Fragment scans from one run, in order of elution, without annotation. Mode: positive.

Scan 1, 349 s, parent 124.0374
M/Z|I(rel) (%)
107.0589|45
124.0344|100

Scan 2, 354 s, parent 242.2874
M/Z|I(rel) (%)
97.1054|75
111.1127|76
125.1297|48
183.1735|63
197.0079|81
226.2212|100

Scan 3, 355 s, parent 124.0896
M/Z|I(rel) (%)
107.0743|13
124.0875|100

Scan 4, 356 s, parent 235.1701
M/Z|I(rel) (%)
86.0941|73
92.0492|61
121.1041|61
166.8403|24
179.1091|50
181.1107|69
189.1051|100
217.0844|65

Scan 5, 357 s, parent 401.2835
M/Z|I(rel) (%)
156.0857|13
166.1269|17
183.0588|8
227.1503|18
284.0730|11
287.1569|11
296.2972|37
297.3032|13
298.2992|15
322.2487|17
342.3011|11
363.1949|14
382.2390|13
399.1277|12
399.1724|12
399.3112|10
399.3672|15
401.2893|100

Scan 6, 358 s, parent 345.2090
M/Z|I(rel) (%)
109.0944|48
215.1816|12
223.1998|38
224.1301|50
255.1228|49
257.2237|43
267.2224|75
270.9856|24
284.2716|56
307.1768|29
307.2620|62
327.1996|31
328.2799|61
345.2125|100

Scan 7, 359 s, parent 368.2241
M/Z|I(rel) (%)
91.0551|11
105.0582|4
136.9179|5
149.0527|7
159.0093|5
185.0244|3
200.0486|5
217.1724|5
221.1501|4
225.1871|3
249.1114|4
251.1587|3
256.1101|3
285.1410|3
327.1986|70
327.3285|3
328.1953|10
329.2033|3
330.2012|3
345.2099|100
346.2120|26
347.2100|6

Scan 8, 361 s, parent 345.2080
M/Z|I(rel) (%)
211.1474|24
240.2325|16
259.1534|17
292.1925|16
296.1149|6
303.2318|13
325.2624|14
327.2028|56
328.2026|34
345.2074|100

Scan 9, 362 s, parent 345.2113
M/Z|I(rel) (%)
97.0660|83
97.0988|46
105.0637|16
145.1001|73
169.1035|100
203.1736|71
209.1582|87
213.0664|80
240.2379|60
243.0980|71
251.1175|48
278.8885|26
281.1738|59
283.2589|56
301.0006|21
311.2193|46
318.1888|44
325.2253|32
343.2275|41

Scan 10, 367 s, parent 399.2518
M/Z|I(rel) (%)
172.1183|12
175.1275|8
188.0099|19
191.1012|17
199.0789|12
211.1006|17
243.1053|18
263.0735|17
281.1082|13
296.2945|50
299.1659|100
301.1672|22
343.2130|7
394.2127|17
399.2462|79

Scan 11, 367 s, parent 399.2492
M/Z|I(rel) (%)
173.1307|17
177.1677|6
184.0341|11
199.0757|13
200.8198|6
235.0632|19
243.1006|27
283.2599|14
296.2937|16
297.1453|14
299.1635|100
300.1568|15
306.3051|7
318.2764|13
339.1661|22
371.1747|14
381.1839|6
381.2885|5
385.2073|10
397.2102|10
397.4038|10

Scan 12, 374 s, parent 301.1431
M/Z|I(rel) (%)
137.0386|4
147.1210|16
183.0566|18
214.0580|13
242.2496|13
245.0767|15
249.1412|13
255.1540|16
257.1082|22
295.0899|12
299.3422|15
301.1400|100

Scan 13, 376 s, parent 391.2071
M/Z|I(rel) (%)
133.0858|6
149.0271|16
177.1113|23
225.0542|17
228.0333|11
276.0806|13
276.1988|15
297.0806|14
299.0636|8
300.1434|13
311.2527|100
311.8362|5
312.2598|44
318.3371|4
319.1200|6
329.2091|15
353.1713|16
374.3112|9
384.1745|10

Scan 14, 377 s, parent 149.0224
M/Z|I(rel) (%)
149.0238|100
149.2478|8
149.2831|5

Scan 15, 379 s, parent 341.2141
M/Z|I(rel) (%)
91.0533|39
97.0646|9
104.0575|12
144.0947|12
156.0929|11
159.0105|10
177.0722|10
185.0286|8
193.1019|9
199.0474|11
205.9562|11
209.0770|10
223.0717|16
240.2303|12
283.1437|13
284.2259|11
285.1441|11
299.1623|21
301.1516|12
307.1843|9
339.2072|14
341.2112|100

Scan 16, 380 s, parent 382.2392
M/Z|I(rel) (%)
91.0543|9
159.0094|16
180.0636|10
185.0259|7
199.0439|29
212.1288|7
213.0572|6
221.0638|8
237.0950|7
241.0823|8
245.0837|9
276.9936|8
313.1755|7
341.2091|40
341.3482|5
342.2191|9
342.3347|9
359.2241|100
360.2347|19
363.2346|12
363.2604|9
363.3697|9

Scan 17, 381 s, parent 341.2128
M/Z|I(rel) (%)
91.0525|50
105.0682|5
159.0106|7
172.0121|8
175.1039|7
185.0271|7
199.0338|5
240.0994|5
247.2351|6
263.2291|6
323.1931|6
331.1845|5
341.2149|100

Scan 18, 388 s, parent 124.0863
M/Z|I(rel) (%)
123.0943|10
124.0374|34
124.0884|100

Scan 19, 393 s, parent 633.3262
M/Z|I(rel) (%)
127.0737|2
155.9554|3
169.9580|3
175.1441|2
177.1138|3
199.9740|2
265.0967|3
268.9215|2
271.2541|2
311.1804|2
315.1570|2
464.0655|2
513.3753|13
513.4309|2
514.3788|3
515.3880|2
551.2982|3
553.3660|5
553.4428|2
553.4673|2
630.4434|2
633.3253|100

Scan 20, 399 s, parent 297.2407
M/Z|I(rel) (%)
165.1699|11
208.9542|3
223.0951|6
263.2322|6
275.2581|7
297.2451|100

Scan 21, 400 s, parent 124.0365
M/Z|I(rel) (%)
114.9678|8
124.0386|100

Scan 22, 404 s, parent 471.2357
M/Z|I(rel) (%)
85.0884|4
113.0602|5
133.0867|5
142.9390|4
171.1431|5
177.1134|9
195.1261|5
198.1343|5
211.1107|2
239.1491|4
241.8702|3
254.1496|7
326.3123|5
391.3370|3
392.3385|3
407.0007|3
407.2776|3
433.3307|4
468.8047|4
469.2222|2
469.3017|3
471.2362|100

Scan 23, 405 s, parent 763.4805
M/Z|I(rel) (%)
175.1114|5
177.1042|7
263.1823|4
350.1950|6
369.2049|7
369.3009|14
378.2210|4
386.2638|4
397.2701|4
435.2536|4
449.2531|6
453.2452|4
591.3732|5
601.2504|5
620.3851|8
665.4928|4
704.4448|4
707.4940|6
744.4163|4
760.5221|7
761.4551|10
763.4843|100

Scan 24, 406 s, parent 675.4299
M/Z|I(rel) (%)
99.0582|1
115.1109|1
147.0666|2
172.1400|2
177.1654|2
215.1043|2
217.1998|2
221.1386|4
257.0680|2
321.2418|2
335.2101|1
347.2374|1
350.1951|2
469.2467|2
485.3049|2
531.3157|2
573.3907|2
623.4326|2
624.3674|2
655.4024|1
672.4822|2
675.4288|100

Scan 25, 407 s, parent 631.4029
M/Z|I(rel) (%)
133.0841|3
136.0891|2
171.1443|2
177.1118|4
253.0557|2
253.1338|2
281.2137|2
316.9530|2
333.1637|2
368.3078|2
385.2795|2
413.3288|2
431.3871|2
481.2462|2
487.2917|2
529.1158|2
549.3685|2
575.4108|3
578.4378|2
628.4716|4
629.4669|2
631.3999|100

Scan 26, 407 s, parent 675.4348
M/Z|I(rel) (%)
171.1391|2
177.1124|3
235.1298|2
246.1138|1
275.1632|2
275.1970|2
287.0539|2
290.2122|1
295.0750|2
295.1561|2
301.1569|2
401.2355|2
415.2332|2
428.3500|2
495.2383|2
505.2967|2
531.3130|1
547.2462|2
623.3930|2
673.5168|2
673.5687|1
675.4321|100

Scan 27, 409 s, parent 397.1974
M/Z|I(rel) (%)
91.0544|20
119.0861|17
131.1122|20
177.1154|13
197.1295|10
267.2102|16
297.2388|17
328.8502|6
374.2327|9
395.2722|16
395.3569|17
397.1994|100

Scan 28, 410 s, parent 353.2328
M/Z|I(rel) (%)
95.0875|23
99.0607|11
117.0745|20
141.1065|10
143.0883|14
145.1043|20
183.0558|13
208.1145|26
211.2402|23
251.2650|15
295.2201|17
295.2602|14
313.2906|36
331.3022|100
333.3004|10
349.3186|17
351.1771|8

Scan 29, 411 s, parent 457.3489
M/Z|I(rel) (%)
101.0595|9
113.0592|9
177.1246|8
190.1053|7
201.0883|9
203.1522|7
263.1493|6
263.2314|9
270.2455|8
275.1080|16
296.1938|11
315.1202|10
373.2443|9
397.1973|7
412.2372|10
413.2039|5
417.1667|7
439.3602|5
455.2965|9
457.3494|100

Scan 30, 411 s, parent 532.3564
M/Z|I(rel) (%)
89.0596|9
133.0853|14
151.0998|6
177.1100|12
181.0795|6
223.1306|7
239.1513|18
281.1525|7
303.2278|5
359.0236|4
369.1601|4
404.2433|9
424.3276|5
435.3677|66
436.3655|18
437.3744|7
452.3941|100
453.3926|21
481.3694|5
487.2499|5
515.3185|5
529.3110|5

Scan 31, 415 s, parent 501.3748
M/Z|I(rel) (%)
161.1344|6
165.1169|5
173.1287|4
187.0217|6
191.1026|6
191.1506|6
203.9927|4
240.9965|5
262.1159|3
314.2673|3
344.1554|5
355.2960|7
398.2027|9
441.2251|8
441.3237|6
471.3010|4
486.4682|3
499.3311|10
499.3845|13
501.3745|100

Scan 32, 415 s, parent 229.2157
M/Z|I(rel) (%)
107.0733|8
111.1113|12
121.0975|5
149.0698|10
181.0940|9
189.1033|5
191.1777|3
229.2124|100

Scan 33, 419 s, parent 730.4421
M/Z|I(rel) (%)
633.4563|100
634.4561|29
635.4630|11

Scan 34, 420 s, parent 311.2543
M/Z|I(rel) (%)
111.0609|12
151.1499|18
191.1022|14
249.2446|17
295.2557|12
296.7511|6
311.2588|100

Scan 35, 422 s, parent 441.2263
M/Z|I(rel) (%)
89.0741|2
141.0603|6
217.1948|5
231.1600|7
252.1938|3
256.1859|6
311.1536|6
340.2993|5
361.3256|4
369.2773|6
370.8615|2
421.3481|6
423.2820|8
427.2029|1
441.2235|100

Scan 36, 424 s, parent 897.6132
M/Z|I(rel) (%)
183.1009|3
242.1483|2
312.2411|2
427.3339|2
441.2301|3
442.2170|3
472.3076|3
486.2498|2
567.3473|3
639.3537|2
645.2704|3
698.3129|3
716.5016|2
734.5034|2
789.4328|3
798.9750|2
876.6716|2
893.6663|4
894.6312|3
894.6631|3
895.6489|2
897.6080|100

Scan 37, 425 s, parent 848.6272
M/Z|I(rel) (%)
87.0422|4
97.0639|4
117.0931|5
133.0849|8
141.1628|4
155.1809|4
177.1117|8
183.9481|4
197.2237|5
221.1391|8
241.2584|4
250.9173|4
299.9218|5
319.9445|4
411.9309|6
429.9566|3
563.9648|4
675.9875|7
807.9995|42
809.0172|4
831.6327|4
848.6261|100

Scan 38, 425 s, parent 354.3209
M/Z|I(rel) (%)
95.0810|11
99.0639|23
107.0913|18
117.0744|16
121.0734|13
141.1053|11
147.0888|17
165.0939|10
192.9865|11
219.1399|10
238.1855|12
261.2180|11
289.1763|12
289.2252|14
293.2570|11
299.0559|19
313.2953|37
314.2964|25
326.2818|12
331.3045|73
332.3077|20
354.3167|100

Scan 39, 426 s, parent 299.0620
M/Z|I(rel) (%)
100.9277|3
114.0887|6
137.1283|6
163.1425|6
192.9742|4
203.1430|8
211.0039|6
225.0412|9
227.0443|5
237.8729|5
256.2614|9
257.2494|14
265.0186|35
266.0153|5
267.0031|13
267.9923|4
268.9948|11
281.0506|11
283.0295|17
284.0235|6
285.0343|6
299.0642|100

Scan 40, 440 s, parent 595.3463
M/Z|I(rel) (%)
133.0882|3
171.1357|14
199.1696|12
510.4301|2
512.4435|2
515.3923|100
516.3925|34
517.3975|7

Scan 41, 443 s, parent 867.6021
M/Z|I(rel) (%)
87.0434|1
133.0862|1
134.0870|1
165.0474|1
177.1120|1
198.0811|1
227.1424|1
239.1019|2
251.0426|1
265.1075|1
291.2150|1
311.2969|1
337.1525|1
377.2254|1
565.3596|1
735.4092|1
761.5305|1
850.6425|1
863.6622|4
864.6309|2
864.6834|1
867.5984|100

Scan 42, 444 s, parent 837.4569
M/Z|I(rel) (%)
117.0913|2
125.0968|2
181.0526|2
184.0708|1
239.0876|2
268.0962|1
301.0390|2
405.3006|2
673.4958|2
717.5104|14
718.5109|4
719.5199|3
735.5097|2
736.5316|5
737.5369|4
757.5667|2
757.5939|2
779.5326|4
780.5556|2
807.9934|2
834.5398|2
837.4602|100

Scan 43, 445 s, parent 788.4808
M/Z|I(rel) (%)
107.9623|2
171.0305|2
184.0743|5
207.1384|3
246.0798|2
283.2693|2
691.4935|100
692.5052|45
693.4990|6
772.5018|2

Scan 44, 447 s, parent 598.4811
M/Z|I(rel) (%)
89.0581|11
90.0595|8
97.1072|10
99.1133|6
123.0519|7
133.0842|21
161.1219|5
175.0930|6
175.1170|6
177.1144|17
245.0668|8
276.1708|6
314.2823|7
353.2083|7
375.2033|6
443.3054|5
456.0928|5
543.3652|6
581.4702|39
595.3693|5
595.4427|6
598.4887|100

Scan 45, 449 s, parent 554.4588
M/Z|I(rel) (%)
99.1169|6
133.0871|14
149.0960|5
168.0721|6
181.1261|15
195.0992|6
195.1280|11
211.2472|9
221.1393|13
223.0578|9
267.1521|7
311.2895|7
327.2048|25
328.2093|7
471.3669|6
493.4338|7
537.2992|6
537.4403|26
538.3901|8
538.4363|7
552.3416|6
554.4619|100

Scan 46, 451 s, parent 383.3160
M/Z|I(rel) (%)
109.0630|14
218.1216|19
244.8398|13
245.0246|24
252.0882|14
269.8590|12
331.2096|15
333.2180|24
340.1856|16
355.1620|13
364.1163|15
366.1158|15
367.3346|5
381.2885|16
383.3166|100

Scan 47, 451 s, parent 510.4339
M/Z|I(rel) (%)
89.0580|12
97.1015|3
111.1161|3
127.1528|3
133.0856|31
134.0882|8
135.0991|2
141.1607|3
177.1112|14
178.1173|2
212.2514|3
221.1838|3
239.1526|3
283.1777|27
296.1035|2
299.2946|6
493.4099|100
494.3035|3
494.4099|31
495.4193|6
508.3375|3
510.4346|53

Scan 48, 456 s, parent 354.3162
M/Z|I(rel) (%)
95.0133|6
99.0628|4
100.0663|4
117.0752|3
127.0971|9
131.0926|8
133.0800|4
147.0829|8
201.1641|3
229.2041|4
285.2597|7
313.2879|14
314.2916|9
315.2951|5
320.2977|4
331.3026|100
332.3074|7
333.3022|3
349.3127|3
350.3236|4
352.0594|3
354.3202|62

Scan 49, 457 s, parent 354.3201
M/Z|I(rel) (%)
89.0336|6
97.0512|5
99.0606|7
113.0779|5
117.0742|9
131.0908|10
132.0918|6
135.0823|5
147.0821|9
156.0227|5
191.1506|4
243.2028|5
254.2932|5
293.2582|4
313.2976|12
314.2878|5
331.2601|5
331.2991|75
332.3045|25
338.3373|4
349.3108|19
354.3193|100

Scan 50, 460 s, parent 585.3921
M/Z|I(rel) (%)
99.0780|3
109.1055|3
112.0730|3
117.0936|3
149.1263|4
171.1273|4
177.1249|2
221.0252|2
253.0838|2
264.2426|2
267.2604|2
311.1431|2
327.1911|4
347.1189|3
347.1683|3
354.1669|2
568.5072|6
570.4968|2
582.3154|3
582.4575|6
583.4766|3
585.3971|100

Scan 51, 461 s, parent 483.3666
M/Z|I(rel) (%)
93.0666|9
109.1045|9
125.0948|9
171.0954|6
189.1068|7
196.1210|10
207.1313|7
209.0785|6
230.1463|10
237.1104|10
261.1877|6
268.0632|11
311.1431|6
323.1440|7
326.3124|6
339.2911|12
347.2961|10
463.1520|6
463.3895|7
465.4160|6
481.3370|7
483.3724|100

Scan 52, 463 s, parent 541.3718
M/Z|I(rel) (%)
139.0754|2
200.1778|2
211.1181|1
223.2074|1
244.1416|2
308.9026|2
347.3192|1
352.3148|1
369.1878|1
379.1738|1
392.2550|1
475.2809|2
493.2500|2
497.2798|2
509.3839|1
525.3909|1
538.4216|5
539.2211|1
539.3122|1
539.3699|1
539.4222|3
541.3690|100

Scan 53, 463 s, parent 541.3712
M/Z|I(rel) (%)
87.0414|3
94.0656|1
130.0603|1
171.1366|1
252.0973|1
253.1378|1
256.1611|2
266.2553|1
334.1296|1
367.2662|1
370.2211|1
393.3033|1
442.3048|1
448.1862|1
451.2408|1
523.4271|1
524.4164|1
538.4408|3
539.2136|1
539.4081|1
539.4606|2
541.3717|100

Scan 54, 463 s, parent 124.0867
M/Z|I(rel) (%)
123.0899|6
124.0330|15
124.0561|5
124.0858|100

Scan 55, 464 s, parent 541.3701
M/Z|I(rel) (%)
113.0585|3
120.9852|3
147.1206|3
172.1418|2
198.1925|4
209.1859|2
211.2029|2
225.0740|3
243.2047|3
265.0956|3
275.2025|2
281.2914|4
283.2931|2
303.0062|2
325.1926|3
341.2356|3
397.3322|2
497.3069|3
524.5422|2
538.4246|2
539.4155|5
541.3690|100

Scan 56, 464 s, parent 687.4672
M/Z|I(rel) (%)
104.9910|2
179.0716|2
199.1663|4
200.1688|3
210.1181|3
211.0902|2
211.1465|3
227.1678|2
244.1337|3
246.1446|2
255.1279|3
279.1216|3
283.2696|3
313.1617|2
343.1737|4
353.2171|2
355.2326|3
414.2104|2
480.4209|2
515.3182|8
671.4933|2
687.4644|100

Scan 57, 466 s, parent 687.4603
M/Z|I(rel) (%)
101.0664|2
123.0806|3
133.0799|2
175.1001|2
199.1652|2
200.1741|3
227.1240|2
229.1103|2
269.1514|2
283.2639|3
311.2971|3
315.3260|3
323.1469|2
331.1083|2
354.2437|2
355.2120|3
411.3688|2
431.2347|3
518.9190|2
663.2134|2
685.4358|3
687.4674|100

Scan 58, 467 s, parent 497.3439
M/Z|I(rel) (%)
88.0484|3
124.0863|3
153.0876|2
175.1340|2
233.2196|3
242.2094|2
277.1352|4
279.8045|3
297.2528|2
303.1006|3
321.2052|2
341.1516|2
350.2837|3
385.2391|2
397.3033|3
449.3515|2
480.4386|4
487.3241|2
494.2845|2
495.3644|4
495.4021|3
497.3448|100

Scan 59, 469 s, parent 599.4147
M/Z|I(rel) (%)
145.1059|4
175.1349|3
179.1045|4
189.1760|4
197.0753|4
203.1467|5
211.1315|3
225.1669|4
249.2609|5
292.2157|3
295.1571|4
299.1580|3
307.1986|3
311.3043|4
347.1484|3
427.3239|3
428.3624|5
548.3583|4
550.2628|3
571.3938|4
592.9144|3
599.4152|100

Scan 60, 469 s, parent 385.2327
M/Z|I(rel) (%)
109.0715|60
118.0388|32
118.0866|68
122.0710|22
255.1233|54
258.1237|49
287.1239|40
294.2889|38
296.1251|26
365.3219|29
383.1686|29
383.3126|100

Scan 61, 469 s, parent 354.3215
M/Z|I(rel) (%)
95.0157|8
97.0448|4
99.0614|12
112.0609|4
113.0785|4
117.0757|4
121.0673|4
125.0741|5
131.0901|8
133.1051|4
147.0787|4
152.0039|6
233.1799|4
313.2900|19
314.2898|15
315.2920|5
331.3015|91
332.3076|10
333.3018|8
334.3093|4
349.3095|9
354.3203|100

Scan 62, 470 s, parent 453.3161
M/Z|I(rel) (%)
123.1228|4
138.8829|2
157.0001|3
164.0790|4
195.0593|4
237.1109|3
271.0992|2
275.0741|3
280.1160|3
282.2910|3
295.2339|3
371.1593|3
379.1760|3
395.2769|3
395.3746|2
406.7027|3
413.2287|5
413.3704|2
433.3484|4
436.3505|3
451.3832|5
453.3195|100

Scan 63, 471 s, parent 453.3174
M/Z|I(rel) (%)
97.1010|5
101.0624|5
121.1034|4
137.1374|4
181.0911|4
221.1855|2
312.1484|3
328.2716|3
349.1410|3
389.3080|2
392.3422|2
395.3518|1
419.3173|4
451.2884|2
453.3174|100

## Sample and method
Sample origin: Homo sapiens
MS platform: maXis
Preparation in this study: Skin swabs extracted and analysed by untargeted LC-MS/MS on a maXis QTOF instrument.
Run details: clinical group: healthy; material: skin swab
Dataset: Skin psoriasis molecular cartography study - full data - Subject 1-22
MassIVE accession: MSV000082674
